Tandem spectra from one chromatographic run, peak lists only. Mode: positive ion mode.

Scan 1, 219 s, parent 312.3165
Main peaks, > 10 % | 71.0832 97.0694 118.0851 179.1036 221.1194 239.1256 267.1946 277.2122 277.2791 295.1854 295.1961 295.2084 295.2359 295.2928

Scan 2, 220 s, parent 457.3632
Main peaks, > 10 % | 59.0623 216.9553 232.9827 250.9912 256.9599 293.0053 293.0323 314.9919 323.2286 337.2449 354.9580 396.9855 440.2672 457.3609

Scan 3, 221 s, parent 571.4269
Main peaks, > 10 % | 554.2825 562.9231 571.4327
Other peaks, ≤ 10 % | 59.0629 89.0614 133.0857 177.1108 195.0343 217.0120 448.9888 511.3342 553.4393 554.4284 562.9417

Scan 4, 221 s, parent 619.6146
Main peaks, > 10 % | 195.0342 195.0465 293.2814 310.3123 559.2574 602.4813 619.6157
Other peaks, ≤ 10 % | 59.0638 173.1356 237.0809 275.2758 459.2790 559.3032 561.3336

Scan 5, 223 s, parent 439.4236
Main peaks, > 10 % | 59.0631 89.0628 195.0373 214.9511 239.1511 240.1557 256.9656 258.9367 319.1882 379.2339 404.3528 421.3669 422.3531 439.4182

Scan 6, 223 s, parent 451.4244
Main peaks, > 10 % | 59.0628 195.0334 257.1332 312.3333 327.0744 390.9742 433.3565 433.4035
Other peaks, ≤ 10 % | 57.0744 123.0380 257.1660 339.0961

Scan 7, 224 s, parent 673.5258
Main peaks, > 10 % | 308.1966 374.2434 391.2453 392.2540 656.4926 673.5220
Other peaks, ≤ 10 % | 224.1371 289.1788 390.2332 390.2520 611.2473 638.4824

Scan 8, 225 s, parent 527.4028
Main peaks, > 10 % | 133.0862 518.8903 527.4051
Other peaks, ≤ 10 % | 59.0621 89.0602 177.1146 253.1414 327.1978 328.2038 384.2343 392.7495 407.0464 467.1092 520.3292

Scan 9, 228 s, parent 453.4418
Main peaks, > 10 % | 59.0625 259.0676 453.4401
Other peaks, ≤ 10 % | 59.0850 217.0211 239.1497 240.1519 332.9455 352.2184 436.3489 436.3646 436.3975

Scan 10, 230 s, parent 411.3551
Main peaks, > 10 % | 59.0619 217.0179 355.2064 355.2288
Other peaks, ≤ 10 % | 149.0235 150.0262 175.0139 195.0423 217.0987 231.0773 232.9790 311.0294 394.2351 394.3683

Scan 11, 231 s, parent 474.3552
Main peaks, > 10 % | 195.1378 331.1899 358.3001 457.2802 457.3228 457.3572 474.3611
Other peaks, ≤ 10 % | 85.0645 109.1030 157.0972 167.1401 195.0360 195.0543 439.3680

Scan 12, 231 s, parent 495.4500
Main peaks, > 10 % | 59.0624 323.3500 341.3546 374.9360 374.9561 375.2751 413.2581 413.2668 434.2969 435.2958 477.4219 495.4449
Other peaks, ≤ 10 % | 393.2908 477.3472

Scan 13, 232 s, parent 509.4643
Main peaks, > 10 % | 59.0627 128.9650 180.9774 195.0367 351.3286 367.2350 380.1637 429.2797 431.2675 449.0229 449.0783 449.2936 451.3212 492.3588

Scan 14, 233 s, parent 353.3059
Main peaks, > 10 % | 301.2891 319.2999 336.3266
Other peaks, ≤ 10 % | 55.0573 67.0562 69.0717 81.0714 83.0871 95.0865 97.1023 109.1022 121.1015 123.1178 135.1171

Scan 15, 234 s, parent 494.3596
Main peaks, > 10 % | 374.2741 392.2816 434.2947 494.3549
Other peaks, ≤ 10 % | 322.3452 375.2921 438.3004 459.4206 476.3581 477.3012 477.3130

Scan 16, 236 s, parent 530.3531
Main peaks, > 10 % | 116.9684 195.0361
Other peaks, ≤ 10 % | 134.9796

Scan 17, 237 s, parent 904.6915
Main peaks, > 10 % | 887.3721 904.6954
Other peaks, ≤ 10 % | 769.2986

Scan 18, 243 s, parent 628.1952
Main peaks, > 10 % | 223.0626 266.9990 281.0513 341.0166 355.0699 371.1021 429.0885 445.1191 628.1959
Other peaks, ≤ 10 % | 207.0331 285.0143 297.0833 593.1569 611.1660

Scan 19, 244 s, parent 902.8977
Main peaks, > 10 % | 767.2874 885.3627 886.3671
Other peaks, ≤ 10 % | 649.2090 689.2402 768.2911 807.3185 902.8962

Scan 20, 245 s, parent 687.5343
Main peaks, > 10 % | 308.1967 374.2392 391.2491 392.2544 687.5411
Other peaks, ≤ 10 % | 390.2400

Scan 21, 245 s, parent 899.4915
Main peaks, > 10 % | 891.3757 891.4133
Other peaks, ≤ 10 % | 886.4131 888.3723 891.2898 893.3555 894.3851

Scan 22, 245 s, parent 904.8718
Main peaks, > 10 % | 885.3665 887.3724
Other peaks, ≤ 10 % | 768.2877 769.2940 809.3267 886.3702 888.3766 889.3788 904.8712

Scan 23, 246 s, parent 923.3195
Main peaks, > 10 % | 885.3660 886.3699 923.3190
Other peaks, ≤ 10 % | 649.2090 650.2095 689.2459 767.2735 767.3054 807.3358 887.3522 887.3873 902.3882 903.4062 907.3494

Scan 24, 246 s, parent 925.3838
Main peaks, > 10 % | 907.3431
Other peaks, ≤ 10 % | 885.3644 886.3702 887.3462 904.8321 904.8555 908.3506

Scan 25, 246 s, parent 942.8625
Main peaks, > 10 % | 885.3634 904.3422 934.3644 942.8676
Other peaks, ≤ 10 % | 59.0621 552.4229 767.2874 767.3118 904.8265 905.5582 907.3450

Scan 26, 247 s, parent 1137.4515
Main peaks, > 10 % | 253.0895 943.4193 1137.4474
Other peaks, ≤ 10 % | 59.0630 195.0351 1079.3933

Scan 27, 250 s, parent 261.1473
Main peaks, > 10 % | 98.9766 99.9812 140.0013 158.9960 159.0312 159.9975 177.0085 180.9787 201.0418 219.0141 219.0542
Other peaks, ≤ 10 % | 141.0028 201.0571 244.1943

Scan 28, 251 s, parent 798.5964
Main peaks, > 10 % | 149.0229 261.1483 391.2849
Other peaks, ≤ 10 % | 113.1340 167.0330 184.0772 279.1605 408.3223 650.2769 780.5418 780.5718

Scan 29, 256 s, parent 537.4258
Main peaks, > 10 % | 59.0629 195.0362 238.9958 281.0533 282.0527 417.2806 451.3026 477.2912 520.1345 537.4245
Other peaks, ≤ 10 % | 372.9539 433.0328 442.1206 493.2479

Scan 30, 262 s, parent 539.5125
Main peaks, > 10 % | 59.0636 224.0689 377.3434 392.9773 398.3741 478.3404 479.2590 498.2882 504.4490 521.3825 521.4519 522.3848 522.4173 522.4417

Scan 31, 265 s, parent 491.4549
Main peaks, > 10 % | 418.3674 491.4546
Other peaks, ≤ 10 % | 59.0646 123.1157 195.0329 317.0003 352.3167 379.1733 390.3703 400.3577 418.3887 431.1683 431.2583 474.4034

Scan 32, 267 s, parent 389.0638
Main peaks, > 10 % | 116.9679 195.0357 371.0533
Other peaks, ≤ 10 % | 134.9776 152.9877 329.0103 389.0658

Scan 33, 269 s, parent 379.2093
Main peaks, > 10 % | 149.0244 154.9347 214.9530 217.0173 232.9621 256.9645 257.0021 258.9467 258.9633 275.0090 276.9566 296.9634 318.9681 362.3360

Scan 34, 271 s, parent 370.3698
Main peaks, > 10 % | 71.0883 111.0796 111.1193 185.1584 213.1808 335.3400 352.3466 353.3395 370.3647
Other peaks, ≤ 10 % | 57.0716 59.0645 83.0895 99.0862 241.2179

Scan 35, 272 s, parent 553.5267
Main peaks, > 10 % | 59.0648 216.1957 284.1732 338.3434 360.3229 394.3037 493.3244 536.4572 536.4869 553.5260
Other peaks, ≤ 10 % | 155.1055 216.1200 217.0131 493.4122

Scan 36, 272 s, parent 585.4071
Main peaks, > 10 % | 195.0355 585.4111
Other peaks, ≤ 10 % | 104.9934 152.9860 197.0432 217.0152 338.3447 372.0560 373.0580 373.0759 390.0805 465.3316 525.2288

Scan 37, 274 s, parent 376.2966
Main peaks, > 10 % | 359.3317 374.2722
Other peaks, ≤ 10 % | 130.0885

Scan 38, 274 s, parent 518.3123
Main peaks, > 10 % | 180.9773 360.3217 518.3096
Other peaks, ≤ 10 % | 181.0238 198.9878 209.0986 458.2955

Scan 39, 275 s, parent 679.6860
Main peaks, > 10 % | 338.3407 339.3438 340.3492 341.0922 341.3521 342.3581 679.6918
Other peaks, ≤ 10 % | 128.1048 305.3093 321.3293 323.3260 324.3213 341.2944 342.0945

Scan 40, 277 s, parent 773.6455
Main peaks, > 10 % | 436.3099 773.6439
Other peaks, ≤ 10 % | 184.0738 376.2895 394.3008 419.3150 454.3180

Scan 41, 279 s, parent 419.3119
Main peaks, > 10 % | 71.0879 127.1488 149.0235 275.1648 293.1739 419.3151
Other peaks, ≤ 10 % | 57.0730 85.1028 167.0362 298.9526 314.9873 338.9649 358.9454 360.3314

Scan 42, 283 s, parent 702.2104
Main peaks, > 10 % | 223.0642 281.0519 341.0171 355.0692 371.1010 429.0890 445.1183 702.2113
Other peaks, ≤ 10 % | 207.0335 267.0005 297.0822 359.0287 503.1069 667.1739

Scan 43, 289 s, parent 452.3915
Main peaks, > 10 % | 89.0630 133.0855 239.1508 417.4185 435.3629 435.3723 435.4304
Other peaks, ≤ 10 % | 59.0586 435.4106

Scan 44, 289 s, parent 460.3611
Main peaks, > 10 % | 159.0632 383.3163 407.3676 460.3644
Other peaks, ≤ 10 % | 59.0624 83.0892 99.0466 99.0804 129.0621 157.0894 383.3452 425.3579

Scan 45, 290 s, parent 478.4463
Main peaks, > 10 % | 59.0627
Other peaks, ≤ 10 % | 60.0637 281.0522 316.1994 347.1994 371.0929 375.3476 401.1730

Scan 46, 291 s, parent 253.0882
Main peaks, > 10 % | 59.0629 116.9678 195.0355 253.0899
Other peaks, ≤ 10 % | 88.9376 114.9526 134.9795 152.9882

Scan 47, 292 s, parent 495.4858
Main peaks, > 10 % | 59.0624 437.4112 495.4792
Other peaks, ≤ 10 % | 153.1414 217.0191 413.2607 478.4332

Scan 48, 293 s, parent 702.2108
Main peaks, > 10 % | 223.0628 266.9978 281.0516 297.0819 341.0169 355.0692 371.1000 429.0891 445.1204 667.1765 702.2110
Other peaks, ≤ 10 % | 285.0106 299.0628 359.0283

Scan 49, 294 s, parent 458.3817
Main peaks, > 10 % | 57.0750 97.0643 99.0446 123.1189 141.0932 157.0839 195.0357 264.1340 315.9873 338.2176 353.9805 397.9976 441.3247 441.3925

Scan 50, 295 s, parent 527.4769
Main peaks, > 10 % | 59.0627 133.0938 327.1971 450.4692 474.4437 492.3939 492.4393 510.5005 527.4805
Other peaks, ≤ 10 % | 90.0640 124.1231 178.1295 195.0357 328.2137

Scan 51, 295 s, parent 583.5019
Main peaks, > 10 % | 116.9682 195.0350 217.0204 371.0564 389.0627 565.0810
Other peaks, ≤ 10 % | 59.0621 134.9782 152.9856 310.9984 329.0031 566.5010

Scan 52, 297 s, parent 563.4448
Main peaks, > 10 % | 195.0373 308.1968 462.3710 546.4249 546.4545 563.4427
Other peaks, ≤ 10 % | 59.0628 196.0382 224.1388 371.0477 503.0990 528.4034 528.4209 531.4326

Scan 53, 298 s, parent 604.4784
Main peaks, > 10 % | 604.4725
Other peaks, ≤ 10 % | 59.0625 195.0319 207.0971 237.0770 238.0839 308.1942 441.9935 498.9354 559.4520 559.4753 569.4337 587.4163 587.4861

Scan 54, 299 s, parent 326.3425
Main peaks, > 10 % | 309.2395 326.3426
Other peaks, ≤ 10 % | 59.0507 151.1482 180.9944 183.1033 209.1686 309.2103

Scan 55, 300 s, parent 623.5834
Main peaks, > 10 % | 59.0629 195.0339 286.2484 429.2665 547.5301 623.5764
Other peaks, ≤ 10 % | 123.0428 149.1336 253.0849 371.0501 432.3834 461.4257 528.2015 563.4075

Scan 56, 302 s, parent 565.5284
Main peaks, > 10 % | 59.0631 195.0366 371.0547 565.5287
Other peaks, ≤ 10 % | 116.9639 116.9678 329.0150 371.2353 547.5124

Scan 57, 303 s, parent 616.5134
Main peaks, > 10 % | 616.5095
Other peaks, ≤ 10 % | 59.0620 195.0414 327.2497 422.2299 453.9744 455.2881 498.1539 557.1678 572.3505 581.3670 581.4912 599.4333 599.4437

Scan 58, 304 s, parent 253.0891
Main peaks, > 10 % | 59.0630 116.9685 195.0356 253.0900
Other peaks, ≤ 10 % | 88.9373 134.9783 152.9884

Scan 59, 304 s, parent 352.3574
Main peaks, > 10 % | 232.9865 268.2970 293.0030 335.2829 352.3614
Other peaks, ≤ 10 % | 59.0619 98.9795 109.0956 121.1162 125.0982 294.2410 310.9639 317.1960 317.3167

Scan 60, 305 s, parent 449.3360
Main peaks, > 10 % | 59.0627 116.9658 195.0383 241.0106 254.9958 255.0882 388.9914 389.0662 404.9634 449.3372
Other peaks, ≤ 10 % | 357.2083 414.3354

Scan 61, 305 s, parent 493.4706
Main peaks, > 10 % | 364.1780 476.2983 493.4717
Other peaks, ≤ 10 % | 59.0641 84.0826 239.0007 307.1118 363.1688 419.2392 420.2339 420.3850 433.0324 475.4442 476.1861

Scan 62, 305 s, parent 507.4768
Main peaks, > 10 % | 195.0367 313.2720 327.0108 339.0301 447.2901 489.4579 490.3973
Other peaks, ≤ 10 % | 59.0624 116.9675 123.1187 195.0621 342.9496 406.3164 419.3476

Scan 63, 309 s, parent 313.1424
Main peaks, > 10 % | 91.0558 149.0222 205.0828
Other peaks, ≤ 10 % | 65.0458 105.0282 205.0927

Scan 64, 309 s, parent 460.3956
Main peaks, > 10 % | 99.0441 99.0863 141.0912 157.0855 313.2738 383.3285 425.3565 425.3893
Other peaks, ≤ 10 % | 123.1305 266.1710

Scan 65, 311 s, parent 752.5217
Main peaks, > 10 % | 184.0734 752.5204
Other peaks, ≤ 10 % | 692.2411

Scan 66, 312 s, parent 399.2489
Main peaks, > 10 % | 199.0741 256.9615 299.1630 338.9411 338.9683 356.9843 399.2504
Other peaks, ≤ 10 % | 57.0712 59.0624 101.0946 174.9385 274.9816 381.3116 382.3872

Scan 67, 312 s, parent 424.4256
Main peaks, > 10 % | 59.0627 89.0622 133.0887 149.0237 151.0977 177.1142 195.0353 239.1482 407.3286 407.3447 407.3820 424.4193
Other peaks, ≤ 10 % | 95.0877 218.9526

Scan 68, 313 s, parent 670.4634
Main peaks, > 10 % | 195.0324 367.2900 385.2949 451.2952 501.3499 519.3655 653.4402 670.4559
Other peaks, ≤ 10 % | 239.2360

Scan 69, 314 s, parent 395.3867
Main peaks, > 10 % | 59.0634 89.0615 195.1260 201.0447 274.9782 312.9821 314.9843 349.3088 377.3783 395.3819
Other peaks, ≤ 10 % | 67.0581 137.1369 201.0577

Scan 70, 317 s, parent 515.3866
Main peaks, > 10 % | 59.0633 217.0164 394.9884 454.9774 515.3903
Other peaks, ≤ 10 % | 57.0691 195.0316 195.0442 263.0862 394.9799 455.3051 498.3719

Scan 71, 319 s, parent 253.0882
Main peaks, > 10 % | 59.0632 116.9680 195.0366
Other peaks, ≤ 10 % | 88.9377 114.9503 134.9794 152.9898 253.0919

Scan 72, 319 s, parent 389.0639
Main peaks, > 10 % | 116.9682 195.0358 371.0524
Other peaks, ≤ 10 % | 134.9790 152.9877 329.0129 389.0648

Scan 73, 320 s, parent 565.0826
Main peaks, > 10 % | 195.0352 329.0073 371.0542 565.0772
Other peaks, ≤ 10 % | 116.9684 268.9454 310.9980 353.0392

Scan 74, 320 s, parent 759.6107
Main peaks, > 10 % | 184.0738 701.5582
Other peaks, ≤ 10 % | 195.0374 306.2896 308.2931 371.0571 503.0987 565.0673 565.0804 565.3545 742.5392

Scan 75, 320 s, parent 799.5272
Main peaks, > 10 % | 217.0189 411.0464 799.5273
Other peaks, ≤ 10 % | 184.0686 185.0736 444.2216 503.2860 599.5065 605.0729 605.4744 650.4317 724.5397 740.4695 782.6076

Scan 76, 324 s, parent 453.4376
Main peaks, > 10 % | 59.0698 89.0584 114.0900 217.0145 217.0211 222.7863 222.8916 227.1688 240.1478 259.0616 435.4170 453.4373
Other peaks, ≤ 10 % | 59.0608 187.0298

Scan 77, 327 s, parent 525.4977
Main peaks, > 10 % | 59.0626 404.3227 405.3145 421.4165 465.3280 465.3515 489.4475 508.4848 525.4913
Other peaks, ≤ 10 % | 464.3239

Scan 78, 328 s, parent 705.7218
Main peaks, > 10 % | 184.0737 185.0771 340.3560 366.3705 645.3016 705.7280
Other peaks, ≤ 10 % | 59.0619 195.0378 331.3535 340.3822 349.3493 504.3053 543.4722 687.6072

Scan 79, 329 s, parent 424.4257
Main peaks, > 10 % | 59.0628 239.1503 353.2042 355.2557 364.2580 373.2546 407.3329 407.3768 424.4215
Other peaks, ≤ 10 % | 133.0856 162.9507 250.2515 355.2407 368.2424

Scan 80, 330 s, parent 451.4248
Main peaks, > 10 % | 59.0643 434.3652 451.4229
Other peaks, ≤ 10 % | 109.0993 148.8880

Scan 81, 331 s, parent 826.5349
Main peaks, > 10 % | 643.4695 767.4604 826.5302
Other peaks, ≤ 10 % | 184.0737 621.4885 808.5787 808.6157 823.8627

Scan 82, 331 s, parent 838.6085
Main peaks, > 10 % | 184.0730 780.5477
Other peaks, ≤ 10 % | 625.5192 643.4644 711.5518 753.5388 780.4835 780.6182

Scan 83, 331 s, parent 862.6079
Main peaks, > 10 % | 184.0726 804.5490 862.6005

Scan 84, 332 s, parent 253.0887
Main peaks, > 10 % | 59.0629 116.9679 195.0365
Other peaks, ≤ 10 % | 88.9371 114.9526 134.9792 152.9885 253.0900

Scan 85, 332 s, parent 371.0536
Main peaks, > 10 % | 116.9678 195.0367 311.0020 328.9985 371.0527
Other peaks, ≤ 10 % | 59.0599 118.9816 232.9863 233.0079 268.9488 292.9994 295.0007 329.0278 353.0444

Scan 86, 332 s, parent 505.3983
Main peaks, > 10 % | 59.0631 505.4023
Other peaks, ≤ 10 % | 256.7659

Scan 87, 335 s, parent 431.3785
Main peaks, > 10 % | 116.9679 195.0362 237.0823 431.3794
Other peaks, ≤ 10 % | 134.9771 165.0894 166.0953 193.0875

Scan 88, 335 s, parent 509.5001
Main peaks, > 10 % | 59.0636 195.0424 290.2531 309.1244 315.1699 405.0254 449.0652 449.3568 451.3764 457.2302 479.3809 509.4981
Other peaks, ≤ 10 % | 291.2524 492.3029

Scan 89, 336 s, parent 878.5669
Main peaks, > 10 % | 601.5178 861.5494 878.5685
Other peaks, ≤ 10 % | 184.0730

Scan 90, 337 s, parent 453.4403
Main peaks, > 10 % | 59.0633 217.0195 240.1509 259.0655 411.3244 435.4105 436.3680 436.4171
Other peaks, ≤ 10 % | 71.0839 239.1489 395.2945 418.3856 435.3818 435.4628

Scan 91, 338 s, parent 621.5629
Main peaks, > 10 % | 195.0336 526.2182 621.5605
Other peaks, ≤ 10 % | 59.0631 239.0025 501.3162 538.2420 538.2643 589.4858 599.2115 603.4389 604.4898 604.5312 612.8829

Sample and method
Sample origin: Mus musculus
Run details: method: positive ion mode; health: control; genotype: db/m control; material: Plasma
Study: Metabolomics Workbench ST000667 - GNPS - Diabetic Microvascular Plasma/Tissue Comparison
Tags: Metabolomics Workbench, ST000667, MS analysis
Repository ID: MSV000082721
